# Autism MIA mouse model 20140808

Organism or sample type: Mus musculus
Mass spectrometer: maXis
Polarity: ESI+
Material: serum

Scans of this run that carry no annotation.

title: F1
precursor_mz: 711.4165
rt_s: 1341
mz: [238.0535,263.2009,338.1730,457.3171,540.3793,595.2560,603.7957,671.7189,686.1066,690.1909,691.9316,708.3682,709.4165,711.4100]
intensity: [37,26,26,30,36,32,32,27,37,34,33,29,32,100]

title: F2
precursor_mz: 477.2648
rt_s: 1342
mz: [221.1476,287.1207,288.0631,335.3344,351.0182,362.8022,376.1948,382.8771,410.4362,420.4019,429.8190,456.2508,475.2886,477.2678]
intensity: [40,35,32,36,34,41,46,39,33,32,32,31,100,50]

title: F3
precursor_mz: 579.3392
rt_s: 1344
mz: [127.0385,311.1745,361.9427,364.2616,382.8457,389.8771,401.2427,427.3119,507.3105,511.7859,518.7278,521.3339,549.2676,579.3345]
intensity: [17,14,17,12,14,13,14,13,38,12,13,17,17,100]

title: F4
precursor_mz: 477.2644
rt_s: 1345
mz: [139.0046,269.1800,331.1779,372.7853,377.8123,391.8545,397.9793,410.2064,435.2735,454.5108,456.2421,470.2968,475.2906,477.2642]
intensity: [41,39,38,35,53,32,32,34,44,35,39,35,87,100]

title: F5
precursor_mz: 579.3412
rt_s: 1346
mz: [133.0816,197.0842,269.1573,357.1508,384.0570,522.8167,525.5164,537.1675,549.3375,550.8209,553.0820,561.5079,570.5484,579.3344]
intensity: [36,27,30,32,27,32,36,30,30,25,32,30,24,100]

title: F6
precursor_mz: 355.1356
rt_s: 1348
mz: [158.1249,177.1138,181.0172,207.0443,210.0134,260.7777,266.8527,269.9278,289.9698,308.0328,331.8899,337.1211,338.8575,355.1342]
intensity: [26,40,29,31,43,43,27,27,34,28,36,29,29,100]

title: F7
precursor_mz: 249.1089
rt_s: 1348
mz: [57.9585,164.9251,171.0970,173.9367,180.9397,194.9156,195.1128,197.0492,212.9194,230.1077,230.9309,241.9259,247.0912,249.1122]
intensity: [33,41,48,41,36,38,41,39,36,36,40,40,39,100]

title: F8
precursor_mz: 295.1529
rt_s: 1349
mz: [107.9016,142.0882,186.9209,214.9115,221.9231,232.9336,252.9104,257.2415,260.9158,263.1302,263.9825,269.9050,278.9069,295.1519]
intensity: [20,29,26,24,28,21,24,23,28,23,36,26,23,100]

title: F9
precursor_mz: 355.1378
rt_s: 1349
mz: [173.0436,194.9073,221.0826,229.0743,238.8921,239.9505,258.9282,267.9127,268.8639,276.9397,295.2043,315.1687,333.0045,355.1345]
intensity: [16,18,14,15,17,25,18,22,15,21,16,14,15,100]

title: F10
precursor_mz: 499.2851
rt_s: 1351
mz: [100.0162,134.9993,196.9558,217.1278,275.1009,296.0692,331.8805,365.1314,365.8537,413.8230,433.8147,439.2279,479.2744,499.2820]
intensity: [30,33,28,43,33,35,49,38,37,33,27,41,25,100]

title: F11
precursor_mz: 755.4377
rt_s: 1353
mz: [184.0681,367.2050,425.2921,461.2550,517.0899,558.9615,580.1013,641.2947,660.9251,686.6854,694.7856,708.8928,714.9570,755.4448]
intensity: [38,29,33,33,27,35,28,56,36,32,33,35,33,100]

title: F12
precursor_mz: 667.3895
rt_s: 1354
mz: [259.1583,289.1338,446.8744,462.3572,467.9581,472.8227,478.7997,504.9309,533.3212,545.0906,607.3827,615.4067,635.6771,667.3867]
intensity: [16,18,24,15,18,14,16,14,15,16,14,17,16,100]

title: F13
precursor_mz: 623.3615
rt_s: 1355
mz: [184.9711,325.2304,329.8764,343.1791,359.2542,493.4688,503.2880,531.5914,542.7473,551.3356,565.3658,582.7766,593.3220,623.3628]
intensity: [13,13,13,13,15,19,16,18,14,14,18,14,15,100]

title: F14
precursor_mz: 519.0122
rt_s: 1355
mz: [147.0947,187.0131,191.1280,199.0822,236.9596,432.8871,449.8385,454.8881,462.1563,480.5124,480.9994,498.4812,498.9864,507.4956]
intensity: [59,75,65,59,80,77,71,75,66,65,62,61,67,100]

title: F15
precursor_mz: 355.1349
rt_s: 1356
mz: [99.0658,123.0473,160.9956,203.1060,230.9075,230.9347,258.9037,269.0984,290.8931,296.9319,328.9526,334.9774,353.1773,355.1305]
intensity: [51,41,43,51,52,53,53,45,45,47,47,50,58,100]

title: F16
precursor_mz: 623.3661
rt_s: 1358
mz: [195.0626,399.1344,413.8469,420.3404,447.7406,494.8302,500.8374,503.3147,505.8785,551.2731,552.4316,593.3171,597.4655,623.3620]
intensity: [22,28,26,33,22,31,23,22,21,21,23,23,25,100]

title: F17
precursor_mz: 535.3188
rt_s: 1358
mz: [147.0657,331.1670,362.8814,385.3514,403.2247,423.3585,434.2369,448.8647,475.8021,496.7916,499.2722,499.8100,505.7963,507.8842]
intensity: [72,75,73,70,63,70,100,66,67,72,66,61,69,96]

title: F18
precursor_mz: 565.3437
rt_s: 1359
mz: [183.1071,198.1378,206.1381,283.1633,315.1930,351.1631,379.8712,406.1407,445.1945,452.7997,464.2789,522.3071,542.2669,563.3315]
intensity: [67,89,100,70,66,75,75,70,75,69,89,78,94,83]

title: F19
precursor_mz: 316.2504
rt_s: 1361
mz: [47.0404,116.9401,203.9171,240.0994,251.8795,260.0905,260.9089,268.9253,278.0039,289.8880,293.9274,295.1423,297.1167,313.9324]
intensity: [48,58,45,100,55,45,60,58,48,50,52,57,47,49]

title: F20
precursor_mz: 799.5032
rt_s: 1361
mz: [172.0612,363.1729,432.1466,477.2299,495.2236,499.4363,571.8068,642.8408,667.9823,686.7523,687.2422,725.1260,797.5507,799.4991]
intensity: [25,27,34,41,29,23,33,21,44,22,39,37,25,100]

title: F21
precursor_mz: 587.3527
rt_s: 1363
mz: [249.1666,257.1709,265.0881,331.1813,356.9022,359.1183,363.8553,371.8871,381.2403,472.8181,487.2555,496.2729,558.3311,584.4286]
intensity: [81,87,76,89,85,78,100,81,89,85,94,91,94,100]

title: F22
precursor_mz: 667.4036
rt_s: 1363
mz: [229.0498,233.0789,239.1315,241.8760,298.2111,525.3742,529.3926,569.4461,574.8922,593.3312,612.7553,637.8795,665.1088,665.3639]
intensity: [100,70,84,67,61,70,95,63,82,70,58,74,98,70]

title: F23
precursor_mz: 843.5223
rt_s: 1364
mz: [242.1607,398.1736,471.8978,528.2407,552.6887,658.7743,681.6918,696.1959,719.0031,774.6657,784.7266,808.0020,840.5929,843.5312]
intensity: [29,42,30,31,29,32,35,29,32,36,29,51,34,100]

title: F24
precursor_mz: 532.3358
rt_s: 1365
mz: [133.0887,238.1517,356.4105,390.2775,429.2458,431.2214,499.2989,500.2457,507.2928,507.7910,511.0124,511.7273,525.7894,529.2992]
intensity: [67,67,71,68,76,71,75,73,100,77,87,71,73,77]

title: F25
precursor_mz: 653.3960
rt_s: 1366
mz: [234.0942,353.1111,422.8393,438.8153,441.0800,534.1483,543.2400,561.7951,570.5386,588.7974,603.4199,632.0228,651.3947,653.3922]
intensity: [46,33,38,35,37,38,47,42,36,37,42,45,43,100]

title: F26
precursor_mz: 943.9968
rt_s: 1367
mz: [137.9237,258.1352,313.1280,504.2480,710.5511,804.6940,811.7150,812.1739,847.3177,859.4173,862.6556,880.7552,895.5463,943.9951]
intensity: [15,12,14,14,22,12,16,16,17,14,13,14,20,100]

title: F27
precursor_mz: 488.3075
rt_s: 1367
mz: [158.0948,190.0548,202.1276,203.0677,205.1460,218.0713,296.8773,397.1351,429.8576,441.8824,457.3304,463.7550,464.7722,464.8639]
intensity: [44,46,47,41,74,37,40,47,40,50,42,88,41,100]

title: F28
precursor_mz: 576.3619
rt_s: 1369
mz: [146.0307,168.0268,351.9276,352.8496,382.7174,449.2273,498.3221,517.3204,534.2264,543.3440,543.8291,551.3093,551.8153,554.3076]
intensity: [73,95,76,86,75,73,71,100,81,92,87,94,92,79]

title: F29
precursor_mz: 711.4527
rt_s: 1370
mz: [305.1566,451.8144,455.2826,569.3373,576.7200,584.7511,601.2529,632.9528,643.2245,653.4061,702.9858,707.3103,709.4506,711.4554]
intensity: [13,9,12,11,12,11,9,10,13,10,10,9,10,100]

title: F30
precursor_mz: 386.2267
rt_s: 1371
mz: [101.9484,175.0792,181.0919,189.0936,234.1032,267.9254,310.3787,324.3560,326.9324,329.6851,343.8535,350.8689,358.0078,384.2663]
intensity: [74,72,87,100,70,77,71,77,74,72,78,72,94,70]
